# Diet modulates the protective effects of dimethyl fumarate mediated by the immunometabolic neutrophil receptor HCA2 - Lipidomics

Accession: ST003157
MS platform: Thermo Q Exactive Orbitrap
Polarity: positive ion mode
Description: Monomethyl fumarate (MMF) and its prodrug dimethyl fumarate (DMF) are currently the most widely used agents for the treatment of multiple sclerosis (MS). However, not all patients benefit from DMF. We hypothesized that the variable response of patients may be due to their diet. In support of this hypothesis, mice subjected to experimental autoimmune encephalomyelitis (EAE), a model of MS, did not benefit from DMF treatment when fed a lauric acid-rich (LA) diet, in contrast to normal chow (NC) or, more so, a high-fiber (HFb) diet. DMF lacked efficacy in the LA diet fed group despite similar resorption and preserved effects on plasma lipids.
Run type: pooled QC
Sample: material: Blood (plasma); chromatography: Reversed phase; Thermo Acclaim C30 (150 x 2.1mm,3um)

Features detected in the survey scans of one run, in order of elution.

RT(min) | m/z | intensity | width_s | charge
8.79 | 1608.1113 | 1.8e6 | 21 | -
8.85 | 1966.9025 | 1.2e7 | 15 | 1
8.85 | 2345.6860 | 1.2e7 | 15 | 1
8.85 | 1548.0906 | 1.0e7 | 11 | 1
8.85 | 2358.1837 | 9.6e6 | 11 | 1
8.85 | 2357.6764 | 9.0e6 | 11 | -
8.85 | 1967.4035 | 8.6e6 | 15 | 1
8.85 | 1586.6112 | 7.9e6 | 20 | -
8.85 | 1954.9006 | 7.6e6 | 11 | 2
8.85 | 2359.7003 | 7.4e6 | 15 | -
8.85 | 623.5038 | 6.7e6 | 14 | -
8.85 | 2367.6701 | 6.4e6 | 20 | -
8.85 | 1575.1194 | 5.4e6 | 14 | -
8.85 | 1184.3395 | 3.3e6 | 14 | 2
8.85 | 2349.1878 | 2.7e6 | 15 | -
8.85 | 793.5556 | 1.9e6 | 20 | -
8.92 | 782.6659 | 1.1e7 | 18 | 1
8.92 | 2370.1834 | 9.4e6 | 15 | 1
8.92 | 1980.4068 | 7.0e6 | 15 | -
8.92 | 575.5020 | 3.0e6 | 15 | -
8.92 | 2307.6783 | 2.7e6 | 32 | -
8.98 | 790.5395 | 6.4e6 | 18 | 1
8.98 | 1599.1170 | 4.0e6 | 15 | -
9.04 | 2324.6962 | 1.1e7 | 28 | -
9.04 | 2320.6725 | 8.6e6 | 29 | -
9.04 | 821.5832 | 7.1e6 | 14 | -
9.04 | 2333.6763 | 6.8e6 | 29 | -
9.04 | 2321.1806 | 6.7e6 | 32 | -
9.04 | 2334.1805 | 6.6e6 | 28 | -
9.04 | 1500.1215 | 5.8e6 | 14 | -
9.04 | 1563.6257 | 2.9e6 | 39 | -
9.09 | 1908.4140 | 1.2e7 | 10 | 1
9.09 | 1920.9099 | 9.5e6 | 10 | -
9.09 | 2287.6999 | 9.5e6 | 10 | 1
9.09 | 1490.1124 | 9.4e6 | 18 | 1
9.09 | 2300.2020 | 8.7e6 | 10 | 1
9.09 | 1921.4244 | 7.4e6 | 17 | -
9.09 | 758.4373 | 6.1e6 | 17 | -
9.09 | 2288.1971 | 3.9e6 | 14 | -
9.09 | 1149.3428 | 3.5e6 | 14 | -
9.14 | 1527.6179 | 1.2e7 | 14 | 2
9.14 | 705.5882 | 1.1e7 | 21 | 1
9.14 | 1916.8944 | 7.7e6 | 14 | 2
9.14 | 1516.9721 | 7.6e6 | 14 | -
9.14 | 379.0271 | 6.5e6 | 14 | 2
9.14 | 1148.8446 | 5.9e6 | 14 | -
9.14 | 379.2779 | 5.4e6 | 14 | -
9.14 | 1566.5880 | 3.9e6 | 25 | -
9.21 | 2300.7067 | 9.1e6 | 17 | 1
9.21 | 1159.3326 | 7.6e6 | 11 | 2
9.21 | 1929.8959 | 6.8e6 | 28 | 2
9.21 | 2688.4702 | 5.5e6 | 11 | -
9.21 | 1568.5924 | 5.5e6 | 11 | -
9.21 | 2308.1768 | 4.5e6 | 14 | 2
9.21 | 1942.3962 | 4.0e6 | 35 | 2
9.21 | 1927.3874 | 3.8e6 | 11 | -
9.21 | 2306.6746 | 3.3e6 | 14 | -
9.21 | 2319.1764 | 1.7e6 | 17 | 2
9.27 | 1569.6065 | 9.5e6 | 21 | 1
9.27 | 785.5271 | 9.5e6 | 14 | -
9.27 | 1172.3382 | 9.1e6 | 14 | 2
9.27 | 2335.1959 | 8.6e6 | 14 | 2
9.27 | 2348.2039 | 7.2e6 | 21 | 2
9.27 | 2334.6941 | 6.3e6 | 36 | -
9.27 | 2325.7101 | 6.1e6 | 21 | 1
9.27 | 1582.1016 | 4.0e6 | 28 | 2
9.27 | 1161.3521 | 3.8e6 | 18 | 2
9.27 | 796.5231 | 3.6e6 | 28 | -
9.27 | 2313.1964 | 3.4e6 | 17 | -
9.27 | 2341.6812 | 1.7e6 | 24 | -
9.33 | 770.5681 | 1.1e7 | 18 | 1
9.33 | 2349.7050 | 9.4e6 | 14 | -
9.33 | 1577.1365 | 8.4e6 | 14 | 2
9.33 | 1566.6422 | 6.7e6 | 10 | -
9.33 | 1185.3455 | 6.5e6 | 14 | 2
9.33 | 1968.9167 | 5.5e6 | 10 | 2
9.33 | 784.6818 | 4.6e6 | 18 | 1
9.33 | 2351.6995 | 4.4e6 | 14 | -
9.33 | 1946.9237 | 4.2e6 | 24 | -
9.33 | 2350.1916 | 4.2e6 | 35 | -
9.33 | 1589.6366 | 3.4e6 | 14 | -
9.33 | 651.5325 | 3.2e6 | 14 | -
9.33 | 1948.4013 | 3.0e6 | 21 | -
9.33 | 784.7029 | 2.9e6 | 14 | -
9.33 | 1591.6389 | 2.8e6 | 14 | -
9.33 | 1576.6264 | 2.6e6 | 14 | -
9.33 | 822.5395 | 2.4e6 | 18 | -
9.33 | 2373.7149 | 2.4e6 | 14 | -
9.33 | 1977.9074 | 1.7e6 | 14 | -
9.33 | 1981.4288 | 1.6e6 | 14 | 1
9.33 | 609.5228 | 1.1e6 | 20 | -
9.38 | 1550.1150 | 1.1e7 | 14 | 1
9.38 | 1186.8528 | 4.3e6 | 14 | -
9.38 | 816.5912 | 4.1e6 | 18 | 1
9.38 | 1198.3542 | 4.0e6 | 14 | 1
9.38 | 1603.6441 | 1.3e6 | 38 | -
9.38 | 706.5399 | 1.1e6 | 35 | -
9.44 | 717.5919 | 8.6e6 | 14 | -
9.44 | 874.5557 | 5.3e6 | 14 | -
9.44 | 848.5380 | 4.5e6 | 14 | -
9.44 | 846.5980 | 4.4e6 | 14 | 1
9.44 | 1632.1186 | 2.1e6 | 21 | 1
9.50 | 1533.1567 | 9.0e6 | 10 | -
9.50 | 842.6271 | 7.8e6 | 17 | 1
9.56 | 1583.1735 | 1.1e7 | 10 | 1
9.56 | 1559.1729 | 9.8e6 | 14 | 1
9.56 | 575.5026 | 9.0e6 | 18 | 1
9.56 | 1614.1448 | 6.6e6 | 17 | 1
9.56 | 1639.1543 | 5.1e6 | 14 | -
9.56 | 1549.1928 | 3.8e6 | 14 | -
9.56 | 1573.1857 | 2.6e6 | 24 | -
9.56 | 1638.1442 | 2.6e6 | 14 | -
9.56 | 1627.6481 | 9.1e5 | 24 | -
9.60 | 753.6848 | 1.0e7 | 14 | 1
9.60 | 1536.1825 | 9.9e6 | 14 | -
9.60 | 1505.2137 | 8.0e6 | 14 | -
9.60 | 753.6709 | 6.5e6 | 14 | -
9.60 | 1499.1747 | 5.4e6 | 13 | 1
9.60 | 1600.1673 | 5.3e6 | 17 | 1
9.60 | 1604.1679 | 4.6e6 | 38 | 1
9.60 | 753.5225 | 4.4e6 | 14 | -
9.60 | 1645.1126 | 4.2e6 | 14 | 1
9.60 | 751.6012 | 3.3e6 | 14 | -
9.67 | 1587.2063 | 1.0e7 | 17 | 1
9.67 | 1530.1476 | 8.1e6 | 17 | 1
9.67 | 1555.1512 | 7.8e6 | 16 | 1
9.67 | 1796.0999 | 4.0e6 | 11 | -
9.67 | 1626.1803 | 2.9e6 | 13 | -
9.67 | 1628.1832 | 1.9e6 | 16 | -
9.67 | 786.6669 | 1.7e6 | 14 | -
9.67 | 1504.1320 | 1.3e6 | 20 | 1
9.73 | 1550.1505 | 1.2e7 | 14 | 1
9.73 | 1574.1505 | 8.4e6 | 10 | 1
9.73 | 601.5191 | 6.8e6 | 14 | 1
9.73 | 1721.1548 | 4.9e6 | 14 | 1
9.73 | 1693.1205 | 3.6e6 | 21 | 1
9.73 | 1668.1953 | 3.1e6 | 14 | -
9.73 | 1717.1207 | 2.7e6 | 21 | -
9.73 | 1719.1334 | 2.0e6 | 21 | 1
9.73 | 632.5239 | 1.7e6 | 24 | -
9.73 | 1634.1294 | 1.7e6 | 35 | -
9.73 | 931.5250 | 1.4e6 | 24 | 1
9.78 | 692.5592 | 1.2e7 | 18 | 1
9.78 | 810.5189 | 3.1e6 | 28 | -
9.78 | 834.5340 | 1.9e6 | 18 | -
9.78 | 716.5578 | 1.7e6 | 31 | -
9.78 | 1715.1029 | 1.3e6 | 14 | -
9.78 | 840.5867 | 1.0e6 | 21 | -
9.78 | 1656.1336 | 9.8e5 | 35 | -
9.78 | 615.4993 | 8.6e5 | 14 | -
9.84 | 1580.1639 | 7.6e6 | 22 | 1
9.84 | 1606.1788 | 5.3e6 | 18 | 1
9.84 | 788.5569 | 4.8e6 | 20 | 1
9.84 | 774.5449 | 3.8e6 | 14 | 1
9.84 | 1630.1817 | 2.4e6 | 18 | 1
9.84 | 1659.1427 | 1.7e6 | 28 | 1
9.84 | 1564.1207 | 1.5e6 | 15 | 1
9.84 | 1211.8648 | 1.5e6 | 38 | -
9.84 | 1683.1375 | 1.4e6 | 24 | 1
9.84 | 1224.3695 | 1.2e6 | 14 | -
9.84 | 1743.1391 | 8.8e5 | 18 | -
9.90 | 863.5642 | 5.6e6 | 14 | 1
9.90 | 885.5468 | 5.6e6 | 14 | 1
9.90 | 1648.1423 | 3.2e6 | 28 | -
9.90 | 814.5713 | 1.9e6 | 24 | 1
9.90 | 1669.1190 | 1.6e6 | 28 | 1
9.90 | 1681.1244 | 9.0e5 | 17 | -
9.90 | 714.5416 | 8.7e5 | 15 | -
9.97 | 829.6188 | 8.8e6 | 17 | 1
9.97 | 844.5836 | 2.8e6 | 17 | -
9.97 | 812.5455 | 2.6e6 | 14 | -
9.97 | 900.5702 | 2.3e6 | 34 | -
9.97 | 907.5288 | 1.8e6 | 14 | -
9.97 | 828.5513 | 8.5e5 | 20 | 1
9.97 | 843.5833 | 7.9e5 | 23 | -
10.02 | 718.5756 | 1.2e7 | 38 | 1
10.02 | 711.5668 | 1.0e7 | 13 | 1
10.02 | 723.5103 | 9.7e6 | 9 | -
10.02 | 1198.8853 | 9.5e6 | 9 | -
10.02 | 570.5476 | 6.5e6 | 13 | 1
10.02 | 1469.0138 | 5.4e6 | 13 | 1
10.02 | 722.5027 | 5.2e6 | 9 | -
10.02 | 701.4100 | 4.9e6 | 12 | 1
10.02 | 625.5194 | 4.2e6 | 12 | -
10.02 | 804.5530 | 3.6e6 | 23 | 1
10.02 | 1447.0321 | 3.3e6 | 13 | 1
10.02 | 1495.0285 | 3.3e6 | 12 | -
10.02 | 844.6225 | 2.2e6 | 16 | 1
10.02 | 1473.0463 | 1.9e6 | 16 | -
10.02 | 848.5367 | 1.1e6 | 16 | 1
10.02 | 872.5481 | 7.2e5 | 17 | -
10.02 | 767.6310 | 5.9e5 | 12 | -
10.07 | 750.5445 | 7.6e6 | 29 | 1
10.07 | 682.5401 | 4.3e6 | 15 | 1
10.07 | 687.4959 | 3.4e6 | 12 | 1
10.07 | 651.5356 | 2.9e6 | 15 | 1
10.07 | 740.5582 | 1.6e6 | 27 | 1
10.07 | 867.5855 | 1.4e6 | 12 | -
10.12 | 764.5586 | 4.2e6 | 16 | 1
10.12 | 1453.0197 | 3.1e6 | 8 | -
10.12 | 1457.0108 | 2.9e6 | 8 | 1
10.12 | 886.6318 | 2.3e6 | 19 | 1
10.12 | 1435.0344 | 1.6e6 | 8 | 1
10.16 | 1540.1738 | 5.8e6 | 13 | 1
10.16 | 1566.1882 | 5.0e6 | 14 | -
10.16 | 862.5555 | 4.9e6 | 13 | -
10.16 | 820.5801 | 3.4e6 | 38 | 1
10.16 | 1536.1799 | 2.7e6 | 9 | 1
10.16 | 793.5572 | 1.2e6 | 12 | -
10.22 | 1552.1703 | 1.1e7 | 14 | 1
10.22 | 1582.1828 | 8.6e6 | 14 | 1
10.22 | 874.5559 | 5.8e6 | 17 | 1
10.22 | 1600.1672 | 4.2e6 | 14 | 1
10.22 | 1562.1912 | 4.0e6 | 13 | -
10.22 | 1574.1513 | 3.5e6 | 13 | 1
10.22 | 810.5387 | 2.9e6 | 23 | 1
10.22 | 1534.1253 | 2.4e6 | 24 | 1
10.22 | 1590.6525 | 2.1e6 | 18 | 1
10.22 | 1198.3657 | 1.9e6 | 18 | 2
10.22 | 772.5280 | 1.9e6 | 26 | -
10.22 | 1526.1502 | 1.6e6 | 27 | 1
10.22 | 1191.3639 | 1.6e6 | 10 | -
10.22 | 901.5727 | 1.4e6 | 27 | -
10.22 | 942.5420 | 1.0e6 | 19 | -
10.29 | 822.5416 | 3.3e6 | 14 | -
10.29 | 1211.8672 | 2.8e6 | 18 | 1
10.29 | 1616.6626 | 2.6e6 | 22 | 1
10.29 | 1603.6603 | 2.5e6 | 18 | 1
10.29 | 814.6102 | 2.0e6 | 20 | -
10.29 | 1212.3710 | 2.0e6 | 18 | 2
10.29 | 1203.8689 | 1.9e6 | 14 | -
10.29 | 1995.4483 | 1.6e6 | 22 | -
10.29 | 1585.6567 | 1.5e6 | 22 | -
10.29 | 1658.1355 | 1.3e6 | 20 | 1
10.29 | 2007.4478 | 1.2e6 | 14 | 1
10.29 | 1627.1773 | 1.2e6 | 20 | -
10.35 | 1640.1611 | 1.1e7 | 14 | 1
10.35 | 1628.1962 | 6.4e6 | 18 | 1
10.35 | 810.6804 | 2.2e6 | 20 | -
10.35 | 1615.1551 | 1.9e6 | 18 | 2
10.35 | 1624.1548 | 1.7e6 | 18 | 1
10.35 | 1652.1696 | 8.8e5 | 14 | -
10.41 | 1590.1448 | 1.1e7 | 22 | 1
10.41 | 924.5712 | 4.9e6 | 20 | -
10.41 | 1640.6639 | 4.0e6 | 10 | -
10.41 | 1628.6599 | 2.6e6 | 18 | 1
10.41 | 1237.3759 | 2.3e6 | 14 | -
10.41 | 1224.8686 | 1.9e6 | 14 | -
10.41 | 2033.9528 | 1.9e6 | 14 | -
10.41 | 873.5580 | 1.4e6 | 20 | -
10.41 | 2020.4484 | 1.2e6 | 18 | 2
10.46 | 629.5502 | 1.1e7 | 14 | 1
10.46 | 792.5888 | 9.8e6 | 18 | 1
10.46 | 1616.1607 | 9.8e6 | 22 | 1
10.46 | 757.6231 | 5.4e6 | 14 | -
10.46 | 906.6052 | 4.4e6 | 14 | -
10.46 | 833.6544 | 3.6e6 | 14 | -
10.46 | 1455.8768 | 2.9e6 | 14 | -
10.46 | 1528.1683 | 2.6e6 | 29 | 1
10.46 | 1996.4492 | 1.8e6 | 18 | -
10.46 | 889.5773 | 1.7e6 | 18 | -
10.46 | 1187.8658 | 1.4e6 | 22 | -
10.52 | 1516.1274 | 9.4e6 | 11 | 1
10.52 | 843.5840 | 6.6e6 | 11 | 1
10.52 | 1504.1667 | 6.0e6 | 14 | -
10.52 | 1959.9438 | 4.9e6 | 18 | -
10.52 | 1567.1450 | 3.9e6 | 21 | -
10.52 | 1555.1804 | 3.4e6 | 28 | -
10.52 | 850.5528 | 3.3e6 | 18 | -
10.52 | 1958.9408 | 2.5e6 | 15 | -
10.52 | 1560.1186 | 2.3e6 | 25 | 1
10.52 | 1589.1450 | 2.2e6 | 29 | -
10.52 | 1199.8674 | 1.9e6 | 25 | -
10.52 | 1971.4427 | 1.6e6 | 33 | -
10.52 | 1612.1505 | 1.6e6 | 18 | -
10.58 | 1586.1348 | 7.0e6 | 15 | -
10.58 | 658.5403 | 6.9e6 | 14 | 1
10.58 | 2339.7325 | 3.5e6 | 14 | -
10.58 | 1650.1661 | 2.2e6 | 25 | 1
10.58 | 798.5428 | 1.7e6 | 18 | -
10.65 | 1542.6473 | 1.1e7 | 18 | 1
10.65 | 2279.7406 | 1.0e7 | 14 | 1
10.65 | 1162.3571 | 7.7e6 | 14 | 2
10.65 | 1921.9333 | 7.0e6 | 14 | 2
10.65 | 1531.1626 | 5.9e6 | 15 | 2
10.65 | 2314.7310 | 5.0e6 | 14 | 2
10.65 | 1934.9375 | 3.9e6 | 14 | 2
10.65 | 1957.4319 | 2.5e6 | 15 | -
10.65 | 726.5427 | 2.0e6 | 14 | -
10.65 | 2336.7278 | 1.4e6 | 14 | -
10.70 | 2328.7425 | 1.0e7 | 11 | -
10.70 | 1151.8679 | 6.5e6 | 14 | 2
10.70 | 2317.2409 | 6.0e6 | 14 | -
10.70 | 1558.1773 | 4.6e6 | 18 | 1
10.70 | 1164.3692 | 3.3e6 | 14 | -
10.70 | 1956.9297 | 2.8e6 | 14 | -
10.70 | 771.5731 | 2.6e6 | 14 | 2
10.70 | 2319.7435 | 2.2e6 | 14 | -
10.76 | 783.6383 | 1.1e7 | 16 | 1
10.76 | 2352.7422 | 6.9e6 | 10 | 1
10.76 | 2330.7530 | 6.1e6 | 14 | 1
10.76 | 1582.1830 | 5.2e6 | 21 | -
10.76 | 1480.8896 | 4.7e6 | 13 | -
10.76 | 1578.1463 | 1.4e6 | 30 | -
10.82 | 2010.9692 | 5.4e6 | 19 | 1
10.82 | 2403.2585 | 5.3e6 | 9 | 2
10.82 | 1636.1528 | 4.9e6 | 13 | -
10.82 | 2392.2698 | 4.3e6 | 9 | -
10.82 | 1998.9719 | 4.0e6 | 32 | -
10.82 | 2401.7560 | 3.3e6 | 12 | 1
10.82 | 1649.1559 | 2.8e6 | 41 | -
10.82 | 1997.4648 | 2.5e6 | 19 | -
10.82 | 819.5840 | 2.1e6 | 12 | -
10.82 | 2020.9668 | 1.2e6 | 19 | -
10.87 | 795.6111 | 1.0e7 | 20 | -
10.87 | 2429.2723 | 9.8e6 | 13 | 2
10.87 | 2405.7792 | 8.5e6 | 12 | -
10.87 | 2013.9920 | 8.0e6 | 13 | 1
10.87 | 603.5354 | 8.0e6 | 16 | 1
10.87 | 792.5568 | 7.9e6 | 12 | 1
10.87 | 757.6245 | 7.6e6 | 16 | 1
10.87 | 2001.4866 | 6.7e6 | 12 | -
10.87 | 1602.1411 | 6.6e6 | 12 | 1
10.87 | 2419.2808 | 6.5e6 | 13 | -
10.87 | 2417.7846 | 6.0e6 | 16 | -
10.87 | 2023.9785 | 5.7e6 | 19 | 2
10.87 | 2014.4914 | 5.5e6 | 13 | -
10.87 | 1612.1540 | 4.3e6 | 16 | 1
10.87 | 2426.7564 | 3.4e6 | 13 | -
10.87 | 1604.1951 | 3.3e6 | 13 | -
10.87 | 2408.7971 | 2.3e6 | 29 | -
10.87 | 2846.5663 | 2.2e6 | 13 | -
10.87 | 1649.6588 | 1.4e6 | 13 | -
10.92 | 810.7039 | 1.2e7 | 16 | 1
10.92 | 2451.7702 | 9.3e6 | 13 | 2
10.92 | 2046.9731 | 5.3e6 | 16 | 2
10.92 | 2440.2768 | 5.2e6 | 13 | 2
10.92 | 2022.4662 | 4.9e6 | 13 | 2
10.92 | 815.6153 | 3.8e6 | 16 | -
10.92 | 821.5899 | 3.0e6 | 13 | 2
10.92 | 2421.7648 | 2.1e6 | 16 | -
10.92 | 2434.7814 | 1.9e6 | 16 | -
10.96 | 1631.1828 | 1.1e7 | 16 | 2
10.96 | 2035.4684 | 5.7e6 | 13 | 2
10.96 | 1226.3868 | 5.3e6 | 16 | 2
10.96 | 1619.6856 | 4.5e6 | 16 | -
10.96 | 2465.7726 | 2.3e6 | 13 | -
11.03 | 796.6182 | 6.6e6 | 26 | 1
11.03 | 1213.3763 | 3.2e6 | 13 | -
11.09 | 634.5405 | 1.1e7 | 13 | 1
11.09 | 2404.7715 | 1.1e7 | 14 | -
11.09 | 2393.7746 | 1.1e7 | 29 | 1
11.09 | 2394.2798 | 9.6e6 | 23 | 1
11.09 | 1607.1826 | 8.2e6 | 32 | 1
11.09 | 1999.4725 | 7.4e6 | 17 | 2
11.09 | 1607.6809 | 7.2e6 | 17 | 1
11.09 | 599.5038 | 6.8e6 | 13 | -
11.09 | 2392.2729 | 5.8e6 | 26 | 2
11.09 | 718.5365 | 4.8e6 | 14 | -
11.09 | 748.5877 | 3.9e6 | 23 | -
11.09 | 2002.4902 | 3.9e6 | 29 | -
11.09 | 577.5176 | 2.6e6 | 14 | -
11.09 | 1580.2032 | 1.9e6 | 19 | -
11.14 | 1504.1261 | 3.9e6 | 13 | -
11.14 | 2462.7641 | 2.6e6 | 17 | -
11.14 | 2423.7589 | 1.2e6 | 29 | -
11.20 | 1964.9936 | 8.3e6 | 13 | 2
11.20 | 1571.9808 | 7.0e6 | 13 | 1
11.20 | 1572.4095 | 6.4e6 | 16 | 1
11.20 | 2752.5847 | 6.4e6 | 13 | -
11.20 | 2763.0788 | 6.2e6 | 13 | 1
11.20 | 1190.3923 | 5.9e6 | 22 | 2
11.20 | 2764.5840 | 5.8e6 | 16 | -
11.20 | 2368.7824 | 5.1e6 | 13 | 2
11.20 | 2762.5864 | 4.6e6 | 9 | -
11.20 | 2372.7738 | 4.4e6 | 19 | -
11.20 | 393.2937 | 3.2e6 | 16 | -
11.20 | 393.0428 | 3.1e6 | 16 | 2
11.20 | 2378.2620 | 2.9e6 | 9 | 1
11.20 | 2378.7707 | 2.9e6 | 16 | -
11.20 | 1984.9659 | 2.3e6 | 16 | -
11.20 | 1985.4644 | 2.0e6 | 23 | -
11.20 | 2389.7578 | 1.9e6 | 13 | -
11.20 | 269.9179 | 1.1e6 | 13 | -
11.25 | 1583.1863 | 9.5e6 | 19 | 2
11.25 | 786.4835 | 7.6e6 | 19 | 1
11.25 | 1975.9767 | 6.9e6 | 19 | 2
11.25 | 1599.6536 | 6.3e6 | 19 | -
11.25 | 2773.5658 | 5.6e6 | 16 | 2
11.25 | 786.7418 | 5.3e6 | 16 | -
11.25 | 797.5935 | 3.9e6 | 26 | 2
11.25 | 1530.1405 | 2.3e6 | 19 | -
11.25 | 264.5271 | 2.0e6 | 16 | -
11.25 | 2385.7743 | 2.0e6 | 16 | -
11.25 | 264.6389 | 1.5e6 | 16 | -
11.30 | 1986.9685 | 1.0e7 | 16 | 2
11.30 | 744.5544 | 2.6e6 | 12 | -
11.30 | 264.5828 | 1.7e6 | 13 | -
11.35 | 818.6035 | 1.0e7 | 32 | 1
11.35 | 2021.4699 | 3.7e6 | 12 | 1
